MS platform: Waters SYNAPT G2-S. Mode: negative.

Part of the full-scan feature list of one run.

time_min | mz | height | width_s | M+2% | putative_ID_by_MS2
2.19 | 371.097 | 3.6e4 | 17 | - |
2.19 | 230.996 | 2.1e4 | 32 | 19 |
2.19 | 363.164 | 1.7e4 | 20 | - |
2.19 | 338.087 | 1.5e4 | 25 | - |
2.19 | 347.097 | 1.2e4 | 25 | - |
2.19 | 305.032 | 9.1e3 | 29 | - |
2.19 | 137.061 | 8.8e3 | 17 | - |
2.19 | 393.079 | 8.6e3 | 25 | - |
2.19 | 401.144 | 6.4e3 | 17 | - |
2.19 | 292.085 | 5.9e3 | 24 | - |
2.19 | 143.071 | 3.8e3 | 29 | - |
2.19 | 334.132 | 3.2e3 | 24 | - |
2.19 | 415.123 | 3.2e3 | 20 | - |
2.19 | 369.080 | 3.1e3 | 44 | - |
2.27 | 261.007 | 5.6e5 | 17 | 4 |
2.27 | 273.007 | 5.4e5 | 13 | - | C10H9O7S-
2.27 | 359.133 | 2.2e5 | 17 | - |
2.27 | 193.050 | 1.4e5 | 13 | - |
2.27 | 275.022 | 5.6e4 | 17 | - | C10H11O7S-
2.27 | 181.050 | 2.8e4 | 17 | - |
2.27 | 369.081 | 1.8e4 | 29 | - |
2.27 | 247.027 | 1.7e4 | 22 | - |
2.27 | 230.013 | 1.7e4 | 29 | - |
2.27 | 134.037 | 1.6e4 | 25 | - |
2.27 | 178.027 | 1.3e4 | 29 | - |
2.27 | 201.113 | 1.2e4 | 17 | - |
2.27 | 179.034 | 1.1e4 | 22 | - |
2.27 | 169.087 | 1.1e4 | 22 | - |
2.27 | 399.127 | 7.8e3 | 20 | - |
2.27 | 215.092 | 6.7e3 | 17 | - |
2.27 | 149.061 | 6.6e3 | 17 | - |
2.27 | 135.045 | 5.8e3 | 17 | - |
2.27 | 443.189 | 4.7e3 | 32 | - |
2.27 | 413.143 | 4.6e3 | 22 | - |
2.27 | 304.085 | 3.9e3 | 17 | - |
2.27 | 427.121 | 3.9e3 | 17 | - |
2.27 | 195.066 | 3.5e3 | 20 | - |
2.27 | 119.052 | 2.5e3 | 29 | - |
2.27 | 228.087 | 2.5e3 | 25 | - |
2.27 | 445.133 | 2.3e3 | 36 | - |
2.33 | 289.002 | 1.8e4 | 17 | - |
2.33 | 357.118 | 1.4e4 | 13 | - |
2.33 | 151.040 | 1.1e4 | 20 | - |
2.33 | 255.087 | 8.5e3 | 20 | - |
2.33 | 209.044 | 5.8e3 | 29 | - |
2.33 | 409.152 | 2.4e3 | 29 | - |
2.41 | 218.996 | 3.0e5 | 16 | - | C7H7O6S-
2.41 | 203.002 | 1.3e5 | 20 | - | C7H7O5S-
2.41 | 245.012 | 5.1e4 | 16 | - |
2.41 | 242.996 | 4.8e4 | 16 | - |
2.41 | 377.143 | 2.5e4 | 16 | - |
2.41 | 139.040 | 2.4e4 | 20 | - |
2.41 | 161.024 | 1.1e4 | 25 | - |
2.41 | 159.066 | 1.1e4 | 20 | - |
2.41 | 163.040 | 8.1e3 | 29 | - |
2.41 | 123.045 | 7.7e3 | 12 | - |
2.41 | 417.139 | 7.0e3 | 16 | - |
2.41 | 270.991 | 5.0e3 | 29 | - |
2.47 | 212.002 | 5.2e6 | 16 | - |
2.47 | 178.051 | 1.0e6 | 17 | - | C9H8NO3-
2.47 | 145.062 | 2.2e5 | 17 | - |
2.47 | 132.045 | 5.8e4 | 20 | - |
2.47 | 250.071 | 2.5e4 | 20 | - |
2.47 | 215.001 | 2.0e4 | 12 | - |
2.47 | 403.159 | 7.9e3 | 49 | - |
2.47 | 128.035 | 5.4e3 | 20 | - |
2.47 | 306.100 | 4.5e3 | 25 | - |
2.47 | 210.077 | 3.1e3 | 17 | - |
2.53 | 241.119 | 5.6e5 | 16 | - | C11H17N2O4-
2.53 | 373.112 | 1.1e5 | 16 | - |
2.53 | 197.081 | 3.7e4 | 20 | - |
2.53 | 171.066 | 2.9e4 | 16 | - |
2.53 | 127.051 | 2.4e4 | 20 | - |
2.53 | 233.012 | 2.1e4 | 20 | - |
2.53 | 295.128 | 2.0e4 | 24 | - |
2.53 | 289.037 | 1.9e4 | 20 | - |
2.53 | 335.133 | 1.8e4 | 16 | - |
2.53 | 395.094 | 1.8e4 | 16 | - |
2.53 | 367.102 | 1.4e4 | 34 | - |
2.53 | 162.056 | 1.3e4 | 20 | - |
2.53 | 383.042 | 1.1e4 | 20 | - |
2.53 | 371.133 | 1.1e4 | 25 | - |
2.53 | 361.112 | 7.7e3 | 16 | - |
2.53 | 153.092 | 5.6e3 | 20 | - |
2.53 | 219.063 | 4.4e3 | 12 | - |
2.53 | 525.122 | 3.6e3 | 29 | - |
2.53 | 151.076 | 3.4e3 | 16 | - |
2.53 | 383.095 | 2.9e3 | 20 | - |
2.53 | 332.116 | 2.2e3 | 20 | - |
2.61 | 401.179 | 7.3e4 | 17 | - |
2.61 | 259.118 | 3.0e4 | 17 | - |
2.61 | 363.164 | 1.9e4 | 12 | - |
2.61 | 261.043 | 1.7e4 | 20 | - |
2.61 | 287.021 | 1.2e4 | 17 | - |
2.61 | 403.194 | 1.1e4 | 25 | - |
2.61 | 281.099 | 8.5e3 | 17 | - |
2.61 | 243.033 | 5.0e3 | 17 | - |
2.61 | 445.205 | 4.6e3 | 17 | - |
2.61 | 347.134 | 4.5e3 | 61 | - |
2.61 | 379.159 | 4.5e3 | 24 | - |
